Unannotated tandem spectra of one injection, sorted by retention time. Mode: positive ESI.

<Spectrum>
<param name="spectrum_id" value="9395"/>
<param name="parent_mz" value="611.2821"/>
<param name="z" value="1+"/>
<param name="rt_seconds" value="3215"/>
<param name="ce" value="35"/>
<mass_to_charge>551.2316 552.3329 579.2183</mass_to_charge>
<rel_int>1.000 0.233 0.059</rel_int>
</Spectrum>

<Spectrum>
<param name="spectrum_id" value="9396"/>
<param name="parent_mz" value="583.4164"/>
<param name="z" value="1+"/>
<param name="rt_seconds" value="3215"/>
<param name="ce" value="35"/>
<mass_to_charge>211.1215 221.1908 287.2406 364.3276 377.3046 425.3549 445.3978 477.3007 491.4467 547.3510 565.3958</mass_to_charge>
<rel_int>0.032 0.127 0.042 0.032 0.055 0.066 0.036 0.054 1.000 0.036 0.385</rel_int>
</Spectrum>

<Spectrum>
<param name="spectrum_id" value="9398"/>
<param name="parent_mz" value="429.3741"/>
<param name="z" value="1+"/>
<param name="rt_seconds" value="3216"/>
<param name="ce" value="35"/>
<mass_to_charge>149.1621 163.1022 165.0679 166.0731 175.1973 177.1573 187.1933 189.1919 191.1935 201.1178 205.0927 219.1841 233.1418 289.1654 401.3971 402.3795 411.3701 412.3718</mass_to_charge>
<rel_int>0.054 0.175 1.000 0.066 0.057 0.041 0.030 0.036 0.078 0.049 0.220 0.086 0.037 0.033 0.112 0.047 0.136 0.040</rel_int>
</Spectrum>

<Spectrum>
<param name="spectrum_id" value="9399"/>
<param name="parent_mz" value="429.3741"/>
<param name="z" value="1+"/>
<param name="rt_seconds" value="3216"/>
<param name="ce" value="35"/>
<mass_to_charge>137.1692 149.0678 150.1610 163.1552 165.1306 166.1210 175.1848 176.2055 177.1651 187.2426 191.1812 192.2237 201.0937 205.1581 206.2535 219.1662 220.2472 233.1332 262.3033 374.2928 402.3953 412.4244</mass_to_charge>
<rel_int>0.052 0.066 0.034 0.201 1.000 0.470 0.081 0.057 0.069 0.035 0.059 0.039 0.048 0.181 0.120 0.095 0.056 0.046 0.033 0.038 0.189 0.238</rel_int>
</Spectrum>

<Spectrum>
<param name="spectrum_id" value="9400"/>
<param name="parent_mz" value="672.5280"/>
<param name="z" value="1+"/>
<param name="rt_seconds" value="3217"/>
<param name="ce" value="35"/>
<mass_to_charge>371.1475 459.2031 654.6743 655.3693</mass_to_charge>
<rel_int>0.033 1.000 0.082 0.064</rel_int>
</Spectrum>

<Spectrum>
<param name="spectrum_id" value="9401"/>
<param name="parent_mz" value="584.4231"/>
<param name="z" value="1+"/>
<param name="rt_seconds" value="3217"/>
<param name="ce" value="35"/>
<mass_to_charge>209.1487 221.2310 222.2463 287.2139 325.3182 352.3497 361.3663 365.3573 371.2215 378.2765 390.3399 426.0862 438.3713 446.4196 447.3320 464.4412 477.4884 478.3896 489.4416 491.5501 492.3982 504.3408 526.4962 535.2489 539.0510 548.6715 566.3546 567.2386</mass_to_charge>
<rel_int>0.056 0.118 0.059 0.037 0.092 0.381 0.039 0.054 0.052 0.041 0.049 0.072 0.256 0.043 0.060 0.053 0.055 0.040 0.041 0.370 1.000 0.817 0.037 0.057 0.043 0.044 0.887 0.144</rel_int>
</Spectrum>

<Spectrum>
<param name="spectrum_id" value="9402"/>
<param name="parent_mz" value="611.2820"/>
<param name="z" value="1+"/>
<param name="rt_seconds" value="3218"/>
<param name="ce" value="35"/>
<mass_to_charge>551.2601 552.2952 579.2515</mass_to_charge>
<rel_int>1.000 0.225 0.063</rel_int>
</Spectrum>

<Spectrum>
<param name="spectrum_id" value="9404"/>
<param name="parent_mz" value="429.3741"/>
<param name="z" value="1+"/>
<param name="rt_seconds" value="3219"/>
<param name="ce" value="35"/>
<mass_to_charge>137.1774 163.1841 165.0581 166.1006 175.1932 177.1498 187.1955 191.1746 201.2342 205.1699 215.2344 219.1430 233.2676 401.3558 402.3067 411.3510 412.3469</mass_to_charge>
<rel_int>0.034 0.187 1.000 0.081 0.063 0.047 0.032 0.058 0.049 0.215 0.031 0.084 0.030 0.135 0.041 0.126 0.049</rel_int>
</Spectrum>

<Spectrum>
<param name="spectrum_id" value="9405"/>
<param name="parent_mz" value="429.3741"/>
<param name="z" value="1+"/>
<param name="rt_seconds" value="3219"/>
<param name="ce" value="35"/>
<mass_to_charge>137.1162 148.9772 163.0583 164.1052 165.0836 166.1005 175.0861 176.1261 177.1486 190.2067 191.1610 192.1500 201.1988 203.1919 205.1313 206.1723 219.1383 220.2256 318.3382 342.1240 401.3638 402.4278 411.3518 412.3792</mass_to_charge>
<rel_int>0.042 0.059 0.165 0.106 1.000 0.375 0.055 0.043 0.049 0.032 0.076 0.032 0.034 0.034 0.164 0.121 0.066 0.042 0.031 0.043 0.042 0.166 0.049 0.187</rel_int>
</Spectrum>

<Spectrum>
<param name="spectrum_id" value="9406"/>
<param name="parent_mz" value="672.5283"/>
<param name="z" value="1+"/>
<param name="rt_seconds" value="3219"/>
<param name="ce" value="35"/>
<mass_to_charge>371.2650 415.2982 459.2061 654.5865 655.2268</mass_to_charge>
<rel_int>0.043 0.037 1.000 0.070 0.070</rel_int>
</Spectrum>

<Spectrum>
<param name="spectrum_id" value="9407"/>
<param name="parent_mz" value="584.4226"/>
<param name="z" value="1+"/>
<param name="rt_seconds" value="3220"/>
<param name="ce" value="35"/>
<mass_to_charge>208.1506 209.0429 221.2102 222.2747 237.1017 291.0979 325.3178 352.2649 365.1790 371.1646 376.3364 389.1803 391.3635 426.3235 431.2368 438.2283 446.3231 447.3286 478.2889 491.4865 492.3563 504.3915 535.2535 553.1309 565.1318 566.5024 567.3566 569.5182</mass_to_charge>
<rel_int>0.051 0.046 0.172 0.066 0.062 0.052 0.154 0.367 0.058 0.096 0.060 0.053 0.071 0.061 0.051 0.186 0.097 0.088 0.053 0.459 1.000 0.676 0.078 0.064 0.082 0.720 0.079 0.055</rel_int>
</Spectrum>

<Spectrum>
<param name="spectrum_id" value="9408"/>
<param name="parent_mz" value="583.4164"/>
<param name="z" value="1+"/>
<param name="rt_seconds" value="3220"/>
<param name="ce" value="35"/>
<mass_to_charge>209.2390 221.2320 247.2876 287.2831 291.3247 364.2281 375.4051 377.2723 425.3822 443.1953 477.4476 491.3677 547.4606 565.3277</mass_to_charge>
<rel_int>0.031 0.113 0.032 0.035 0.031 0.041 0.036 0.037 0.075 0.042 0.043 1.000 0.046 0.404</rel_int>
</Spectrum>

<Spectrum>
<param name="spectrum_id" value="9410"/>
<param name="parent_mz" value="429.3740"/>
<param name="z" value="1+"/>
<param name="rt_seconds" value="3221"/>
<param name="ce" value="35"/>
<mass_to_charge>149.0771 163.1376 165.0485 166.0952 175.1434 177.2022 191.2132 201.2118 205.1190 219.2051 233.1663 289.3119 401.3109 402.3643 411.3070 412.4275</mass_to_charge>
<rel_int>0.055 0.195 1.000 0.102 0.055 0.050 0.078 0.062 0.196 0.081 0.034 0.034 0.120 0.034 0.131 0.040</rel_int>
</Spectrum>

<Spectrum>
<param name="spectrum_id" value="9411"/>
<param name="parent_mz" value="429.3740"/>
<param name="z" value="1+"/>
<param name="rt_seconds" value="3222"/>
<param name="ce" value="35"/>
<mass_to_charge>137.1207 149.1625 163.1573 165.0981 166.1248 175.1644 176.1681 189.1247 191.1675 192.1942 201.2196 202.1974 205.0107 206.1637 216.2558 219.2305 220.2373 233.2105 318.3084 342.2318 374.3635 384.3415 402.3788 412.3787</mass_to_charge>
<rel_int>0.059 0.054 0.217 1.000 0.507 0.068 0.038 0.031 0.065 0.039 0.031 0.048 0.191 0.126 0.036 0.062 0.061 0.031 0.036 0.036 0.042 0.033 0.198 0.277</rel_int>
</Spectrum>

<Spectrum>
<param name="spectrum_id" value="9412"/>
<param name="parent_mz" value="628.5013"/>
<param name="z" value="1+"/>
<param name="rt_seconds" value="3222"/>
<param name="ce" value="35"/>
<mass_to_charge>327.2986 371.3655 415.1977 610.3441 611.2200</mass_to_charge>
<rel_int>0.034 0.035 1.000 0.044 0.130</rel_int>
</Spectrum>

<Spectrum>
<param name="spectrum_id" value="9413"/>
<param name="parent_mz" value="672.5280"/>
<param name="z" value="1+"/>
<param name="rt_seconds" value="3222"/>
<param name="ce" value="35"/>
<mass_to_charge>265.1179 371.2509 415.3270 459.1630 654.9230</mass_to_charge>
<rel_int>0.034 0.049 0.038 1.000 0.183</rel_int>
</Spectrum>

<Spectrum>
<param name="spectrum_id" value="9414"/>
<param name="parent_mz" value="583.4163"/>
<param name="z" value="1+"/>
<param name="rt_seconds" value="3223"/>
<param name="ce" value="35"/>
<mass_to_charge>221.2540 223.1249 247.2089 273.2926 287.1951 364.3243 375.2646 385.4297 425.3760 443.2651 445.3112 477.4316 491.4110 527.3922 547.5545 565.3164</mass_to_charge>
<rel_int>0.103 0.030 0.032 0.030 0.053 0.043 0.030 0.036 0.040 0.040 0.075 0.048 1.000 0.043 0.038 0.504</rel_int>
</Spectrum>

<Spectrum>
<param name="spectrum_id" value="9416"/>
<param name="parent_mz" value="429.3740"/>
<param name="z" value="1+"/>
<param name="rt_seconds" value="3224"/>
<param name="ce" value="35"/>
<mass_to_charge>149.0888 163.1291 165.0783 166.1662 175.0384 177.2176 189.1496 191.0651 201.1099 205.1104 219.0989 233.1973 401.3919 402.3932 411.3955 412.4485</mass_to_charge>
<rel_int>0.054 0.190 1.000 0.067 0.064 0.038 0.038 0.062 0.050 0.184 0.074 0.030 0.112 0.050 0.118 0.040</rel_int>
</Spectrum>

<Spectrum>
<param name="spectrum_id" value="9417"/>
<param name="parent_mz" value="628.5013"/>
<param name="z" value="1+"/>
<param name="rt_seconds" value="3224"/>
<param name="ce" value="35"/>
<mass_to_charge>327.3076 371.1564 415.2095 610.9641</mass_to_charge>
<rel_int>0.030 0.040 1.000 0.158</rel_int>
</Spectrum>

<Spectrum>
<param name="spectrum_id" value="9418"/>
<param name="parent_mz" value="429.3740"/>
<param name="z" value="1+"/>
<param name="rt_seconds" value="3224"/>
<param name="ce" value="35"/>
<mass_to_charge>149.1606 163.1376 165.1107 166.1136 175.1171 176.1102 177.1560 189.1409 190.1699 191.1870 192.1397 201.1678 202.1290 205.1740 206.1945 215.1807 219.2530 220.2375 234.1561 303.2943 304.3282 342.0233 360.3889 374.2349 402.4259 411.7648 412.3961</mass_to_charge>
<rel_int>0.066 0.160 1.000 0.539 0.071 0.065 0.054 0.046 0.034 0.085 0.059 0.049 0.046 0.193 0.138 0.031 0.053 0.072 0.030 0.034 0.045 0.078 0.040 0.043 0.202 0.037 0.237</rel_int>
</Spectrum>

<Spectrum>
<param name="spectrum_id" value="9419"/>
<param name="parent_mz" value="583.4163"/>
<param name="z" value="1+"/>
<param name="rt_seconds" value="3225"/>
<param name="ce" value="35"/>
<mass_to_charge>195.2350 221.1841 247.2364 331.3037 353.2260 364.3625 375.3938 377.2124 385.3752 391.3984 399.3448 403.3692 409.2640 425.3812 438.5096 443.4964 445.2974 473.3484 477.3936 490.8656 491.4722 509.4971 527.4247 547.4712 565.3757 566.1282</mass_to_charge>
<rel_int>0.046 0.139 0.043 0.037 0.033 0.054 0.032 0.055 0.048 0.031 0.042 0.032 0.034 0.061 0.030 0.034 0.096 0.040 0.051 0.084 1.000 0.055 0.034 0.087 0.568 0.032</rel_int>
</Spectrum>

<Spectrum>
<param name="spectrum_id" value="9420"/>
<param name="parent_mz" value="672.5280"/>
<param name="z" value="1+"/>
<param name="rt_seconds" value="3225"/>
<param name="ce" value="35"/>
<mass_to_charge>371.1786 415.3116 459.2862 654.7996</mass_to_charge>
<rel_int>0.045 0.036 1.000 0.204</rel_int>
</Spectrum>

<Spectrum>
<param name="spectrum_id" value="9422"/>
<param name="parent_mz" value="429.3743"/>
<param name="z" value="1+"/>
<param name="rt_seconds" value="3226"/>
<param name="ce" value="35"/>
<mass_to_charge>137.1045 149.1187 163.0897 165.0428 166.0552 175.1560 177.2221 191.1966 201.1400 205.0596 215.0989 219.0973 233.1928 289.2469 401.3757 402.4373 411.3368 412.4414</mass_to_charge>
<rel_int>0.043 0.055 0.192 1.000 0.080 0.062 0.048 0.071 0.043 0.191 0.033 0.075 0.041 0.031 0.122 0.035 0.134 0.033</rel_int>
</Spectrum>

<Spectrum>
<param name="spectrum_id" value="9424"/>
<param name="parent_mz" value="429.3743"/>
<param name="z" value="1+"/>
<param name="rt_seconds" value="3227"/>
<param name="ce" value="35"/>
<mass_to_charge>137.1613 150.1340 163.1436 165.0991 166.0928 175.0898 177.1069 189.1549 191.2286 192.1476 201.1583 205.1180 206.1699 219.2246 220.1124 234.2162 276.2595 304.2137 332.3705 342.0698 374.3346 402.3927 412.3289</mass_to_charge>
<rel_int>0.033 0.034 0.151 1.000 0.497 0.065 0.041 0.042 0.068 0.035 0.046 0.176 0.093 0.086 0.041 0.051 0.034 0.043 0.041 0.048 0.032 0.223 0.329</rel_int>
</Spectrum>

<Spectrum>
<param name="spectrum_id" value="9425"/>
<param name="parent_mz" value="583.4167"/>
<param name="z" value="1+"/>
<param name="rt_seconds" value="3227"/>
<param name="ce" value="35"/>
<mass_to_charge>181.1754 195.0614 203.2344 207.1329 209.2096 221.1351 223.2490 247.2357 273.3043 275.2505 293.2784 329.3838 351.3801 375.3145 385.3731 397.3544 411.4496 415.3216 425.2790 427.3447 443.1740 445.2905 477.4608 491.3752 509.3680 527.3580 547.4412 565.2919</mass_to_charge>
<rel_int>0.032 0.031 0.030 0.044 0.050 0.147 0.048 0.044 0.031 0.038 0.040 0.036 0.042 0.053 0.075 0.048 0.032 0.047 0.087 0.032 0.054 0.055 0.062 1.000 0.064 0.037 0.070 0.694</rel_int>
</Spectrum>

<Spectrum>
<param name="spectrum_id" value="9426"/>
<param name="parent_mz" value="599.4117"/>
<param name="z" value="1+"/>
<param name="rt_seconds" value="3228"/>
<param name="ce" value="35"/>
<mass_to_charge>203.2329 207.2430 209.2505 221.1968 259.2251 261.2448 281.3111 299.2139 363.3798 364.2953 365.4279 371.2711 372.3076 373.3499 377.1384 391.3895 415.2928 419.3846 425.2352 431.4027 441.3041 489.4600 507.3710 539.4629 543.2658 545.5048 563.4781 581.3772</mass_to_charge>
<rel_int>0.040 0.045 0.054 0.274 0.038 0.039 0.040 0.059 0.056 0.037 0.043 0.182 0.049 0.037 0.082 0.079 0.069 0.058 0.047 0.043 0.113 0.040 1.000 0.056 0.046 0.044 0.151 0.727</rel_int>
</Spectrum>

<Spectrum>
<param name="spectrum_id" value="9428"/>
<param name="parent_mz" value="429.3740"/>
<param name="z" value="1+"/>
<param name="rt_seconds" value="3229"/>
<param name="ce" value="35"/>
<mass_to_charge>137.1302 149.1462 163.2091 165.0417 166.1851 175.0681 177.1584 191.0078 201.1804 205.1836 215.1193 219.2444 233.1895 317.2930 341.1163 401.3237 402.3138 411.3836 412.3523</mass_to_charge>
<rel_int>0.049 0.058 0.197 1.000 0.087 0.082 0.057 0.071 0.048 0.182 0.045 0.091 0.040 0.034 0.035 0.120 0.043 0.143 0.049</rel_int>
</Spectrum>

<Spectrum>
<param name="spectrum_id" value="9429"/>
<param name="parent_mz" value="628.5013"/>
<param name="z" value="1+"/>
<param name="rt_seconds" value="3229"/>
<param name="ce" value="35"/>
<mass_to_charge>371.2755 415.2031 610.3287 611.1681</mass_to_charge>
<rel_int>0.031 1.000 0.036 0.120</rel_int>
</Spectrum>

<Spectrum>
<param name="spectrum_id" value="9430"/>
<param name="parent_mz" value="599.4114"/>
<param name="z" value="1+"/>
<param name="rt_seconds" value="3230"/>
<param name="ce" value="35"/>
<mass_to_charge>209.2405 221.1641 233.2106 235.1980 259.2379 273.2323 281.2842 299.1513 311.2789 359.3951 364.3982 365.2908 371.1498 372.2554 377.3258 391.1616 401.3560 419.4020 425.3333 431.2272 441.2194 493.4456 507.3086 525.4799 539.3128 543.3535 563.4127 581.3589</mass_to_charge>
<rel_int>0.052 0.251 0.042 0.041 0.039 0.035 0.041 0.065 0.049 0.043 0.052 0.056 0.251 0.041 0.081 0.114 0.051 0.055 0.046 0.047 0.080 0.071 1.000 0.039 0.056 0.043 0.112 0.625</rel_int>
</Spectrum>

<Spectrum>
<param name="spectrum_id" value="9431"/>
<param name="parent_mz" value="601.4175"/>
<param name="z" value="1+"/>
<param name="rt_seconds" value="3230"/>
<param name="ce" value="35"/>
<mass_to_charge>209.2198 221.0975 223.1988 233.2344 237.1964 247.2318 281.1319 289.2126 293.2633 299.3089 365.2642 373.3109 377.1592 379.3412 391.3293 393.2859 417.2448 419.4328 443.3679 495.4235 507.5309 508.4898 509.3563 563.4612 565.5663 581.4547 582.6461 583.4401</mass_to_charge>
<rel_int>0.067 0.168 0.153 0.065 0.054 0.064 0.069 0.048 0.110 0.057 0.061 0.044 0.055 0.044 0.076 0.060 0.056 0.051 0.076 0.047 0.060 0.233 1.000 0.063 0.051 0.220 0.226 0.604</rel_int>
</Spectrum>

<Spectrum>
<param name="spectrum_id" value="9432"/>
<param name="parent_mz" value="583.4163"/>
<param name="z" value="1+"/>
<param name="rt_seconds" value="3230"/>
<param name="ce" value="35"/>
<mass_to_charge>181.1898 195.1494 209.2438 221.2458 223.1397 247.1977 261.2210 265.1795 275.3117 292.9659 299.2864 349.1830 364.3411 375.4416 377.3058 385.4348 403.2958 425.4073 443.4483 445.1697 477.4761 491.3869 509.3054 525.2824 527.2636 547.3326 565.3018 566.2217</mass_to_charge>
<rel_int>0.034 0.038 0.048 0.145 0.038 0.037 0.036 0.031 0.032 0.033 0.037 0.035 0.050 0.055 0.041 0.064 0.036 0.134 0.048 0.055 0.065 1.000 0.046 0.034 0.042 0.072 0.697 0.033</rel_int>
</Spectrum>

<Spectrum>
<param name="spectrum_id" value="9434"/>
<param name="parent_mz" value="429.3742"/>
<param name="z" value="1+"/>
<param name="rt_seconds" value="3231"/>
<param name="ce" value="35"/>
<mass_to_charge>137.0876 149.1487 163.1613 165.1072 166.2070 175.2223 177.1561 189.1486 191.1632 201.2075 205.1438 215.1470 219.1929 233.1143 341.0533 401.3669 402.4021 411.4118 412.3873</mass_to_charge>
<rel_int>0.043 0.059 0.197 1.000 0.087 0.086 0.048 0.032 0.075 0.053 0.180 0.031 0.097 0.033 0.034 0.141 0.033 0.146 0.054</rel_int>
</Spectrum>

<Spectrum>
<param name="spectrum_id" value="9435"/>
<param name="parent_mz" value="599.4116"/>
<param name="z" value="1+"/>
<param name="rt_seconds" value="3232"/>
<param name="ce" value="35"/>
<mass_to_charge>207.2441 209.2111 221.1838 233.1281 247.1990 259.2786 275.3141 281.2928 299.2405 359.4028 365.3013 371.2097 372.3180 373.3917 377.3923 391.3718 401.3956 415.3492 419.3912 431.2789 441.3751 489.3798 493.2937 507.3677 543.3810 563.3710 580.7929 581.4259</mass_to_charge>
<rel_int>0.040 0.045 0.252 0.051 0.041 0.036 0.035 0.039 0.056 0.041 0.043 0.180 0.046 0.042 0.064 0.084 0.035 0.038 0.054 0.039 0.072 0.049 0.038 1.000 0.044 0.119 0.058 0.512</rel_int>
</Spectrum>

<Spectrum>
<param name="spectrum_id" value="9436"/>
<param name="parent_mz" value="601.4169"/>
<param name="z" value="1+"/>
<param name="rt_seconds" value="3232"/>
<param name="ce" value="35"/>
<mass_to_charge>209.2140 221.1362 222.1854 223.2635 233.1532 287.1757 293.2642 325.3704 365.3149 373.3404 377.3986 379.2870 391.3602 393.3186 417.4612 419.4122 442.7506 443.4972 507.4306 508.3228 509.4260 545.4614 563.4279 564.4825 565.3618 581.3840 582.5027 583.3945</mass_to_charge>
<rel_int>0.043 0.144 0.037 0.104 0.039 0.050 0.055 0.037 0.053 0.038 0.064 0.040 0.085 0.057 0.046 0.044 0.050 0.060 0.043 0.184 1.000 0.050 0.069 0.038 0.060 0.163 0.250 0.470</rel_int>
</Spectrum>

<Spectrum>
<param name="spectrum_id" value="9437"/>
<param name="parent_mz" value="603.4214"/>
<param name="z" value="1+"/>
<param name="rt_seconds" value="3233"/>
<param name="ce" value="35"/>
<mass_to_charge>209.2008 211.1649 223.0561 225.2701 235.1894 249.2366 261.2872 275.3207 281.2564 283.2770 289.2559 366.3982 379.2540 391.3096 393.2913 419.3102 421.4680 445.3862 497.3503 509.3342 510.3397 511.3405 545.4898 565.4584 582.4935 583.4462 584.3885 585.5005</mass_to_charge>
<rel_int>0.047 0.033 0.170 0.040 0.059 0.035 0.032 0.041 0.032 0.043 0.034 0.060 0.068 0.046 0.075 0.062 0.046 0.075 0.057 0.077 0.225 1.000 0.034 0.061 0.080 0.240 0.166 0.310</rel_int>
</Spectrum>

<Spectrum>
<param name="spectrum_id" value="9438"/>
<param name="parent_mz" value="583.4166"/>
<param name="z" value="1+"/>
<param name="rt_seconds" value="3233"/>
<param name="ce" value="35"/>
<mass_to_charge>209.1224 221.1346 235.1716 247.3051 375.3272 377.1453 385.4100 399.4092 425.3599 477.2119 491.3306 509.3690 547.4636 565.3849</mass_to_charge>
<rel_int>0.042 0.144 0.038 0.033 0.084 0.057 0.058 0.036 0.105 0.049 1.000 0.033 0.056 0.426</rel_int>
</Spectrum>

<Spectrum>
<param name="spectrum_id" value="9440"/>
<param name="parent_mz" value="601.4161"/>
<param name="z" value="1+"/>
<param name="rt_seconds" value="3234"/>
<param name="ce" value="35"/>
<mass_to_charge>207.2140 209.1989 221.1513 223.1711 247.2061 281.2883 287.2854 299.1978 364.3357 365.4152 373.4178 377.2090 391.2716 417.3878 419.3694 441.2900 443.4202 495.4114 507.3116 508.3361 509.3682 510.4035 520.2513 563.4045 581.3743 582.4372 583.4464 584.4448</mass_to_charge>
<rel_int>0.067 0.073 0.326 0.124 0.063 0.064 0.062 0.079 0.065 0.086 0.067 0.099 0.141 0.061 0.059 0.087 0.101 0.064 0.670 0.424 1.000 0.134 0.102 0.106 0.578 0.322 0.344 0.113</rel_int>
</Spectrum>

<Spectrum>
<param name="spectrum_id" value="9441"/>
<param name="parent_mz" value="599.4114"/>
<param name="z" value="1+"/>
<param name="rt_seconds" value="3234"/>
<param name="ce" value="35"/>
<mass_to_charge>207.1744 209.2485 221.1183 233.1251 247.2061 287.2565 289.2179 299.1829 359.2344 364.3271 365.2962 371.1900 373.3766 377.1929 391.2017 419.2653 441.2955 489.4162 493.3548 507.3231 543.3598 563.3527 581.3563</mass_to_charge>
<rel_int>0.036 0.044 0.214 0.043 0.036 0.030 0.032 0.041 0.030 0.034 0.041 0.116 0.038 0.052 0.081 0.038 0.076 0.039 0.044 1.000 0.046 0.059 0.496</rel_int>
</Spectrum>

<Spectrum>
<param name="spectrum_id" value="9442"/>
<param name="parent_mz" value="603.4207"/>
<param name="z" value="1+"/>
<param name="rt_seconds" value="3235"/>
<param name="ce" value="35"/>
<mass_to_charge>209.2689 221.2270 223.2382 225.2540 281.0919 283.2997 289.3177 359.2507 379.3008 391.3714 393.2851 419.3226 445.4140 497.4025 509.5332 510.4713 511.4138 547.4963 565.3889 567.5176 582.5333 583.3947 584.4160 585.5085</mass_to_charge>
<rel_int>0.050 0.054 0.150 0.035 0.041 0.034 0.037 0.032 0.062 0.031 0.068 0.044 0.086 0.035 0.060 0.326 1.000 0.037 0.085 0.033 0.069 0.248 0.167 0.270</rel_int>
</Spectrum>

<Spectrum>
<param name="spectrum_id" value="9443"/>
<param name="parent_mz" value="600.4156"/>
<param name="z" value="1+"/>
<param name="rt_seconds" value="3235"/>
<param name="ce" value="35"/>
<mass_to_charge>207.1722 221.2270 222.2323 233.1757 247.1910 287.2559 299.1218 300.2049 359.3083 364.2720 365.2946 371.2993 372.2914 373.2052 377.3120 378.4119 391.3660 392.3216 420.4569 441.2392 442.3395 494.4088 507.4079 508.3519 563.3823 564.4869 581.3772 582.4153</mass_to_charge>
<rel_int>0.059 0.193 0.088 0.068 0.064 0.055 0.085 0.049 0.051 0.058 0.081 0.051 0.068 0.048 0.082 0.057 0.099 0.063 0.050 0.068 0.103 0.052 0.613 1.000 0.065 0.108 0.493 0.841</rel_int>
</Spectrum>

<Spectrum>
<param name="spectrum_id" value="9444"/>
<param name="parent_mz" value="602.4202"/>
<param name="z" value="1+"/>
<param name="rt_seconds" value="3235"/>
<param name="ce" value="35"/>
<mass_to_charge>207.1593 221.2074 222.2027 223.2371 224.2527 235.2565 289.3019 293.2844 365.3290 366.2727 377.2661 379.4282 391.3276 392.2369 443.3205 444.3176 495.2847 509.3573 510.3419 545.4514 546.3785 564.4523 565.5897 566.3907 581.4651 582.3976 583.3747 584.4901</mass_to_charge>
<rel_int>0.057 0.119 0.070 0.135 0.060 0.061 0.065 0.071 0.088 0.070 0.074 0.094 0.093 0.060 0.078 0.081 0.060 0.966 1.000 0.059 0.069 0.083 0.066 0.090 0.210 0.266 0.665 0.759</rel_int>
</Spectrum>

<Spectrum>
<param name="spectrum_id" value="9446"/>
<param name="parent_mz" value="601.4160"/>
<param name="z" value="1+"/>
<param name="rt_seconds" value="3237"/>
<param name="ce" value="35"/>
<mass_to_charge>207.1142 221.1506 222.1611 223.2643 233.2607 237.2426 293.1149 299.3126 364.3062 365.2999 373.2412 377.3662 379.2827 391.4255 417.3261 443.3199 507.3758 508.3553 509.3829 510.4071 520.5663 563.3668 564.4139 565.4907 581.3829 582.3813 583.4058 584.5173</mass_to_charge>
<rel_int>0.060 0.240 0.055 0.119 0.064 0.063 0.050 0.082 0.078 0.075 0.056 0.054 0.052 0.095 0.056 0.080 0.550 0.403 1.000 0.184 0.050 0.088 0.076 0.055 0.472 0.232 0.318 0.108</rel_int>
</Spectrum>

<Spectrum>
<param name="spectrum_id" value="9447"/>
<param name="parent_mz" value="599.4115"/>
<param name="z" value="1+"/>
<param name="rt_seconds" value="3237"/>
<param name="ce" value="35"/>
<mass_to_charge>221.2344 237.2142 259.3069 299.2317 364.3259 365.2935 371.2947 373.4007 377.2457 391.4051 419.3842 441.3875 489.4186 493.3917 507.3390 563.6021 581.3633</mass_to_charge>
<rel_int>0.188 0.044 0.030 0.045 0.040 0.034 0.098 0.036 0.089 0.071 0.032 0.080 0.035 0.044 1.000 0.070 0.482</rel_int>
</Spectrum>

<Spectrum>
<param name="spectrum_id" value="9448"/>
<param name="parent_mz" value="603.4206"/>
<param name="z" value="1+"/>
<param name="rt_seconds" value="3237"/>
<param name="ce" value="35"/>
<mass_to_charge>209.1903 223.2208 235.2381 261.0921 281.1740 289.2390 299.1975 366.2615 379.2610 393.3361 419.2527 445.1870 497.4193 510.5919 511.3849 565.3657 582.5474 583.4308 584.4579 585.4099</mass_to_charge>
<rel_int>0.052 0.146 0.052 0.039 0.031 0.038 0.032 0.034 0.045 0.061 0.061 0.105 0.051 0.223 1.000 0.041 0.058 0.240 0.119 0.196</rel_int>
</Spectrum>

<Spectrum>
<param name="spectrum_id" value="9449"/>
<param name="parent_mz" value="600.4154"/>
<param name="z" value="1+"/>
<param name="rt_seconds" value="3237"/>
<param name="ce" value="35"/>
<mass_to_charge>207.1627 209.1500 221.1306 233.1778 237.1961 247.1467 287.1931 299.3110 359.3091 360.2886 365.4052 371.3174 372.2574 373.2840 377.3164 378.3158 391.3245 392.3918 402.3167 441.4432 442.4006 507.3082 508.4321 542.3876 563.5327 564.4971 581.4623 582.4332</mass_to_charge>
<rel_int>0.054 0.080 0.239 0.049 0.045 0.054 0.049 0.051 0.047 0.046 0.075 0.048 0.059 0.051 0.048 0.071 0.079 0.053 0.056 0.055 0.067 0.588 1.000 0.055 0.102 0.143 0.532 0.998</rel_int>
</Spectrum>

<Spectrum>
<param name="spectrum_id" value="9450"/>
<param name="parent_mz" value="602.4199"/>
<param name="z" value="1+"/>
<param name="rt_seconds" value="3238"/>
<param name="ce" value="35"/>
<mass_to_charge>209.2393 221.1766 222.2155 223.2020 224.1996 237.2843 365.3506 377.2449 379.3395 391.3069 392.1516 393.2183 394.3768 417.3559 418.3123 443.2796 444.3052 496.4648 509.2980 510.3692 546.3975 564.3763 565.5062 566.4750 581.4254 582.3978 583.4560 584.3824</mass_to_charge>
<rel_int>0.064 0.138 0.050 0.134 0.060 0.044 0.052 0.050 0.057 0.046 0.051 0.044 0.044 0.051 0.048 0.108 0.067 0.044 0.760 1.000 0.050 0.063 0.046 0.070 0.142 0.214 0.443 0.621</rel_int>
</Spectrum>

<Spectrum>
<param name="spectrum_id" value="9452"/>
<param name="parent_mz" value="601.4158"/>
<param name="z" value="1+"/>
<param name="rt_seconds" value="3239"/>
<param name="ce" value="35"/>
<mass_to_charge>209.1625 221.1376 222.1894 223.2242 233.2550 235.1661 281.2724 341.3144 365.3547 377.3668 379.3549 391.3973 393.3603 419.3963 441.4788 442.6614 443.3705 507.2947 508.3738 509.3660 510.3825 520.2133 545.3139 563.4053 581.3641 582.4130 583.4790 584.4245</mass_to_charge>
<rel_int>0.092 0.216 0.054 0.126 0.066 0.048 0.071 0.052 0.070 0.055 0.049 0.068 0.060 0.053 0.049 0.052 0.074 0.495 0.424 1.000 0.216 0.049 0.050 0.068 0.443 0.176 0.301 0.108</rel_int>
</Spectrum>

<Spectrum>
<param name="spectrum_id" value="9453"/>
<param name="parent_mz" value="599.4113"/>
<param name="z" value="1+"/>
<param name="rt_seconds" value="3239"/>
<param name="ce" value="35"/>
<mass_to_charge>209.1228 221.1920 233.2292 299.2807 364.3187 365.2854 371.2859 373.3160 377.2017 391.2500 415.3631 419.2526 441.3855 489.3866 493.3487 507.4351 563.4871 581.3259</mass_to_charge>
<rel_int>0.059 0.176 0.046 0.040 0.036 0.034 0.040 0.031 0.062 0.069 0.047 0.039 0.059 0.033 0.050 1.000 0.068 0.394</rel_int>
</Spectrum>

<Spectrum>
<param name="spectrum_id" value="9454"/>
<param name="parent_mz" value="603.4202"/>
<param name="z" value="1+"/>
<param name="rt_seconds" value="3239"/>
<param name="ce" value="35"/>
<mass_to_charge>209.2687 221.1761 223.2023 225.2194 366.3835 367.2171 379.4256 393.3226 419.3741 445.3220 497.3856 509.5433 511.2285 565.3840 583.3459 584.4228 585.4952</mass_to_charge>
<rel_int>0.046 0.039 0.117 0.031 0.033 0.034 0.045 0.050 0.034 0.063 0.041 0.054 1.000 0.046 0.196 0.057 0.222</rel_int>
</Spectrum>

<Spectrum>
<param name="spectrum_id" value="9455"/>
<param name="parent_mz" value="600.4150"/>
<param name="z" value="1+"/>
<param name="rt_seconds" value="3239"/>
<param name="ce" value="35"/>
<mass_to_charge>207.1865 209.2170 221.1391 222.2101 233.2015 237.2790 247.2299 275.3217 287.1797 359.1857 365.3034 371.1685 372.2634 373.3851 377.2484 391.3413 392.2795 419.3544 441.4115 442.3757 493.2606 494.4247 507.3248 508.3467 563.3873 564.4396 581.4035 582.4069</mass_to_charge>
<rel_int>0.059 0.074 0.223 0.069 0.051 0.039 0.053 0.040 0.040 0.052 0.057 0.042 0.042 0.043 0.080 0.094 0.054 0.070 0.048 0.062 0.044 0.050 0.767 1.000 0.089 0.101 0.526 0.697</rel_int>
</Spectrum>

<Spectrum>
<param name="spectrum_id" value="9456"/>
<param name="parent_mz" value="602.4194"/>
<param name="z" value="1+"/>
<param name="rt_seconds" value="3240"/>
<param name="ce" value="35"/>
<mass_to_charge>209.2545 221.1549 222.1938 223.1715 299.3151 359.1686 373.3341 377.3990 378.3611 379.4061 391.3414 392.3041 393.2995 418.4149 443.2903 444.3530 495.3405 509.3118 510.3657 546.3864 563.3206 564.4037 565.4079 566.4803 581.3569 582.5269 583.4716 584.4157</mass_to_charge>
<rel_int>0.084 0.172 0.064 0.144 0.057 0.062 0.049 0.072 0.065 0.092 0.072 0.050 0.069 0.049 0.112 0.078 0.051 1.000 0.875 0.050 0.082 0.076 0.070 0.059 0.221 0.281 0.635 0.724</rel_int>
</Spectrum>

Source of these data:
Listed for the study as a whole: Physcomitrium patens, blank sample
Instrument: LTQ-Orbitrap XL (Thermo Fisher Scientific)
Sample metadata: organism: Physcomitrium patens; treatment: 18O treatment; strain: Gransden
Project: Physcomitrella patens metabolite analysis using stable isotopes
